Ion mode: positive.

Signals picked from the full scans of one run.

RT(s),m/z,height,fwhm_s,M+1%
340,350.254,4.7e3,7,32
340,518.323,2.5e4,3,26
340,255.945,1.1e4,14,-
340,218.151,4.6e3,18,-
341,278.638,7.9e3,3,-
341,229.272,4.9e3,2,-
341,218.148,4.8e3,6,-
341,437.345,3.6e3,3,-
341,266.638,4.4e3,3,-
341,301.071,3.6e3,2,-
341,399.768,3.3e3,22,39
341,542.322,7.1e3,3,26
342,239.962,8.0e3,3,-
342,125.083,3.8e3,15,-
342,241.175,3.7e3,3,-
343,284.292,2.4e4,2,14
343,264.268,1.1e4,3,-
343,229.142,4.0e3,3,-
343,306.297,3.5e3,3,-
343,252.266,1.4e4,3,-
343,266.284,7.5e3,2,-
343,282.583,6.1e3,2,-
343,384.242,4.3e3,3,-
344,149.059,8.7e3,3,-
344,61.008,7.5e3,109,-
345,441.203,3.7e3,3,-
345,625.245,3.5e3,3,-
345,272.933,8.0e3,4,-
345,301.072,3.7e3,8,-
345,229.139,3.5e3,2,-
346,416.337,2.5e4,3,25
346,445.337,4.8e3,4,32
346,374.316,1.2e4,3,22
346,502.288,5.6e3,3,-
346,452.276,1.5e4,3,20
346,73.532,4.7e3,110,-
347,242.282,1.0e4,3,18
347,185.114,7.4e3,119,-
347,282.903,3.7e3,5,-
347,301.077,3.7e3,8,-
347,217.104,3.3e3,6,-
348,578.276,7.1e3,8,35
348,516.305,1.5e4,9,24
348,308.616,5.1e3,9,35
348,494.553,3.8e3,3,-
348,372.308,1.8e4,3,24
349,304.297,1.6e4,3,23
349,258.278,9.6e3,3,-
349,258.650,3.7e3,4,-
349,147.036,3.9e3,3,-
349,432.417,6.1e3,3,29
350,255.193,2.4e4,3,-
350,502.293,9.6e3,8,27
350,482.321,6.7e3,4,25
350,627.529,4.9e3,3,-
351,760.584,6.6e3,14,-
351,256.299,5.5e3,4,-
351,229.139,3.9e3,10,-
351,322.294,5.5e3,3,-
351,321.262,1.5e4,3,-
351,527.130,9.2e3,4,30
351,272.933,7.1e3,2,-
351,366.318,3.4e3,2,-
352,511.156,1.5e4,3,27
352,284.292,2.1e4,3,19
352,324.284,3.5e3,3,-
352,330.297,3.3e3,3,-
352,255.942,1.0e4,4,-
352,605.548,6.8e3,50,-
353,415.353,1.2e4,3,22
353,337.272,6.3e3,4,-
353,478.292,1.2e4,3,27
353,355.208,4.1e3,3,-
354,496.328,4.5e3,4,-
354,361.272,3.7e3,11,36
354,568.338,6.6e3,3,-
354,296.291,5.6e3,3,-
354,604.289,8.2e3,3,-
354,296.295,6.2e3,3,-
354,321.623,5.3e3,3,-
354,271.656,4.7e3,3,56
354,240.099,4.6e3,4,-
355,542.321,1.7e4,3,27
355,271.660,4.6e3,3,57
355,319.192,4.4e3,3,-
355,544.338,2.1e4,3,26
355,291.646,7.4e3,3,32
355,291.196,6.7e3,2,-
355,217.104,3.6e3,7,-
356,442.353,1.1e4,3,27
357,231.907,6.0e3,3,-
357,126.989,4.4e3,5,-
357,217.101,3.3e3,4,-
357,260.638,1.5e4,3,-
357,125.083,4.3e3,13,-
357,229.142,3.6e3,3,-
357,566.273,3.4e3,3,-
358,255.945,9.6e3,6,-
358,526.293,2.1e4,3,25
358,398.326,7.9e3,4,27
358,504.304,7.0e3,5,-
358,399.774,3.6e3,12,-
358,364.317,3.3e3,7,-
359,229.139,3.4e3,2,-
359,303.648,2.0e4,4,31
359,782.566,3.7e3,10,-
359,364.323,3.3e3,3,-
359,460.279,8.0e3,2,30
359,99.512,4.5e3,43,-
360,473.197,1.9e4,3,22
360,516.240,1.1e4,3,22
360,337.273,1.0e4,3,24
360,455.184,6.5e3,4,22
360,497.198,6.1e3,3,-
360,524.272,4.3e3,3,-
360,500.272,1.4e4,3,-
360,590.318,1.0e4,3,28
360,457.399,1.0e4,3,-
360,518.291,6.1e3,3,52
360,603.289,4.7e3,5,-
361,188.920,1.4e4,2,-
361,318.877,1.1e4,1,-
361,212.070,6.8e3,3,-
361,77.038,4.4e3,2,-
361,628.293,1.0e4,3,22
361,330.615,7.1e3,3,49
361,643.275,5.2e3,4,29
361,531.319,4.4e3,3,96
361,530.286,3.6e3,3,55
361,520.870,2.6e4,2,50
361,621.280,2.3e4,3,23
361,558.293,2.3e4,3,22
361,459.355,2.2e4,3,-
361,483.248,1.9e4,3,24
361,542.558,1.4e4,2,-
361,627.293,1.2e4,4,-
361,588.313,9.4e3,4,37
361,272.659,8.8e3,3,-
361,521.985,7.9e3,2,-
361,281.645,6.9e3,3,-
361,240.099,6.1e3,4,-
361,550.304,5.9e3,3,60
361,308.622,4.8e3,4,29
361,551.816,4.6e3,3,-
361,582.295,4.5e3,3,-
361,626.272,4.3e3,4,-
361,283.657,4.1e3,3,44
361,581.799,3.8e3,3,-
361,333.623,3.5e3,3,42
361,279.948,3.3e3,2,-
362,313.634,1.3e4,4,42
362,319.194,7.5e3,4,-
362,327.077,5.4e3,4,-
362,372.526,3.9e3,3,80
362,316.608,3.7e3,4,39
362,610.309,3.3e3,3,-
362,472.344,3.3e3,2,-
363,436.282,1.9e4,5,24
364,125.086,4.0e3,5,-
364,229.139,4.1e3,7,-
365,255.945,1.0e4,6,-
365,330.336,8.9e3,3,22
365,448.341,1.8e4,3,27
365,218.151,4.5e3,18,-
366,627.532,5.3e3,22,-
366,217.104,3.8e3,9,-
366,272.933,6.6e3,12,-
366,466.291,3.8e3,3,-
366,256.954,3.6e3,7,-
366,156.040,7.6e3,50,-
366,332.331,6.4e3,3,26
366,126.991,4.7e3,17,-
366,282.903,3.7e3,26,-
367,235.169,1.6e4,3,19
368,273.646,6.8e3,4,-
368,376.331,4.5e3,3,-
368,398.762,3.3e3,33,-
368,492.236,5.0e3,2,-
368,528.308,3.4e3,3,36
369,286.310,1.4e4,3,-
369,246.623,9.9e3,3,24
369,268.301,7.9e3,3,-
369,449.199,4.8e3,3,-
369,304.654,3.6e3,3,58
369,570.353,1.2e4,3,31
369,476.272,6.6e3,3,26
369,546.353,5.0e3,3,26
370,281.247,4.3e3,4,-
370,462.298,2.2e4,3,23
370,279.233,1.8e4,4,-
370,309.624,2.4e4,3,30
370,279.229,1.8e4,4,-
370,597.280,1.5e4,3,30
370,496.741,1.4e4,2,-
370,276.654,1.4e4,4,-
370,515.312,1.4e4,3,54
370,336.223,1.0e4,3,-
370,564.312,6.5e3,3,40
370,295.192,5.9e3,3,15
370,82.014,5.4e3,17,-
370,518.554,4.3e3,2,-
370,499.343,3.9e3,2,-
370,496.859,3.3e3,2,-
370,240.099,1.7e4,3,-
370,276.650,1.4e4,4,-
370,534.292,1.2e4,3,29
370,603.296,9.5e3,3,37
370,279.092,9.3e3,18,-
370,301.635,8.9e3,4,44
370,280.170,6.5e3,3,46
370,459.246,6.3e3,3,-
370,318.624,4.5e3,2,-
370,318.117,4.1e3,4,-
371,269.163,3.6e3,2,-
372,759.569,3.5e3,11,-
372,332.332,1.7e4,3,23
372,301.074,4.1e3,24,-
372,167.549,3.9e3,62,-
372,399.773,3.6e3,5,-
373,414.337,1.6e4,3,29
373,125.086,4.9e3,6,-
374,255.945,1.0e4,8,-
374,399.767,3.6e3,12,-
374,184.002,1.0e4,4,-
374,272.936,6.1e3,7,-
374,398.323,5.7e3,2,-
374,231.907,5.3e3,7,-
374,255.942,9.2e3,4,-
374,504.308,8.0e3,3,28
374,184.984,4.3e3,50,-
374,217.104,4.2e3,6,-
374,303.231,4.0e3,4,-
374,337.273,3.7e3,3,32
375,149.082,3.4e3,31,-
375,796.539,1.1e4,3,41
375,292.654,1.7e4,3,-
375,390.335,8.5e3,3,31
376,757.467,1.3e4,4,-
376,600.349,4.3e3,3,33
376,336.309,2.0e4,3,19
376,255.628,1.6e4,3,21
376,151.096,8.2e3,3,-
376,538.241,7.8e3,3,-
376,555.235,4.6e3,2,-
376,568.334,1.2e4,3,30
376,473.264,1.0e4,3,45
376,490.223,9.6e3,3,33
376,380.336,7.2e3,3,-
376,375.203,5.5e3,4,-
376,288.600,5.2e3,2,-
376,780.551,4.1e3,4,40
376,510.213,4.0e3,3,-
376,560.223,3.9e3,2,-
376,736.509,3.4e3,2,-
376,401.286,3.4e3,4,-
376,274.602,3.3e3,3,-
377,247.128,1.6e4,3,-
377,365.136,8.4e3,3,-
377,282.281,7.0e3,4,-
377,472.213,6.8e3,3,-
377,454.678,6.8e3,2,-
377,265.596,4.6e3,3,-
377,691.458,4.4e3,3,-
377,433.226,6.2e3,3,23
377,105.110,5.9e3,8,-
377,604.299,5.4e3,5,-
377,945.519,3.7e3,3,-
377,692.485,3.6e3,4,-
377,729.409,3.4e3,4,-
377,412.769,3.2e3,4,-
377,513.261,1.5e4,3,40
377,259.147,9.2e3,3,-
377,486.798,7.5e3,3,61
377,505.271,5.3e3,3,65
377,343.194,4.0e3,4,-
378,987.568,2.3e4,3,46
378,486.300,1.3e4,3,60
378,502.344,9.7e3,5,-
378,752.943,6.1e3,3,-
378,307.262,5.5e3,3,-
378,993.122,5.3e3,2,-
378,472.769,5.0e3,3,-
378,474.752,5.0e3,3,-
378,685.394,4.5e3,3,42
378,540.313,4.4e3,3,-
378,450.361,4.3e3,2,-
378,971.590,4.3e3,3,61
378,463.760,3.9e3,4,51
378,431.184,3.7e3,4,-
378,602.273,9.3e3,5,-
378,647.433,8.6e3,4,-
378,503.277,5.8e3,1,-
378,319.609,3.6e3,5,-
378,200.972,3.4e3,2,-
378,289.177,2.2e4,4,38
378,177.957,1.7e4,5,-
378,502.104,1.5e4,2,-
378,482.735,1.3e4,3,36
378,342.335,9.7e3,3,21
378,521.636,7.2e3,3,85
378,291.617,6.9e3,4,30
378,685.387,5.3e3,3,-
378,664.239,4.7e3,3,-
378,218.983,3.5e3,4,-
378,362.517,3.5e3,3,59
379,564.314,2.5e4,5,33
379,754.990,2.5e4,3,96
379,269.647,2.4e4,3,-
379,258.640,1.8e4,4,-
379,797.477,1.7e4,3,79
379,557.797,1.7e4,4,49
379,525.297,1.5e4,3,38
379,565.784,1.4e4,3,56
379,351.202,1.4e4,3,64
379,374.189,1.3e4,4,42
379,517.311,1.2e4,3,36
379,297.148,1.1e4,3,31
379,522.795,8.7e3,4,42
379,788.982,8.4e3,3,87
379,499.471,8.3e3,2,-
379,557.288,8.1e3,4,-
379,268.318,8.0e3,3,-
379,148.532,6.9e3,4,-
379,140.544,6.7e3,4,-
379,275.634,6.3e3,3,-
379,159.946,6.2e3,4,-
379,771.955,5.9e3,3,85
379,991.986,5.7e3,2,-
379,499.581,5.5e3,3,-
379,270.144,5.3e3,3,-
379,796.968,5.2e3,2,-
379,136.931,5.2e3,5,-
379,516.049,5.0e3,3,-
379,296.055,4.9e3,5,-
379,783.962,4.8e3,3,100
379,326.111,4.7e3,4,46
379,321.182,4.7e3,3,39
379,357.858,3.4e3,3,-
379,763.262,3.3e3,2,-
379,518.732,2.2e4,4,-
379,534.790,1.2e4,3,32
379,805.462,1.2e4,3,85
379,260.159,1.2e4,4,-
379,603.409,9.4e3,4,-
379,302.136,8.8e3,6,53
379,543.275,8.3e3,3,61
379,336.221,6.2e3,3,-
379,641.364,6.2e3,4,47
379,997.675,6.0e3,3,51
379,595.255,5.9e3,4,51
379,564.773,5.3e3,3,-
379,314.028,5.0e3,4,-
379,926.510,4.6e3,3,48
379,730.399,4.5e3,3,85
379,290.176,4.4e3,5,-
379,296.620,4.4e3,5,-
379,317.608,4.3e3,6,-
379,552.262,4.2e3,3,-
379,527.806,3.9e3,3,-
379,327.118,3.8e3,6,64
379,774.468,3.5e3,2,-
379,143.953,4.8e3,2,-
379,648.463,4.3e3,5,-
379,298.146,4.3e3,3,-
379,620.690,3.4e3,3,-
379,544.780,3.3e3,3,-
380,318.118,1.2e4,5,-
380,277.665,1.2e4,5,38
380,775.985,7.1e3,3,83
380,475.217,6.4e3,6,-
380,681.229,3.3e3,5,-
380,301.634,2.1e4,5,-
380,318.614,1.1e4,4,-
380,240.099,9.0e3,5,-
380,664.247,5.1e3,1,-
380,519.558,4.2e3,4,-
380,304.608,4.1e3,6,-
380,528.319,2.5e4,3,46
380,559.382,1.4e4,4,-
380,586.303,8.4e3,5,30
380,665.257,6.0e3,6,-
380,619.257,5.4e3,3,-
381,603.295,2.1e4,6,21
381,576.655,7.2e3,3,-
381,435.303,6.8e3,4,-
381,618.246,5.4e3,5,-
381,306.126,3.4e3,6,-
381,604.438,7.6e3,3,-
381,522.589,6.8e3,3,-
381,400.548,1.4e4,2,-
381,560.410,1.3e4,4,29
381,365.133,1.0e4,5,21
381,532.619,8.6e3,3,-
381,272.666,6.3e3,4,46
381,555.292,3.8e3,6,-
381,435.814,3.6e3,2,-
381,553.312,7.7e3,4,-
381,322.630,4.7e3,3,-
381,255.144,4.7e3,4,-
381,416.349,4.2e3,3,-
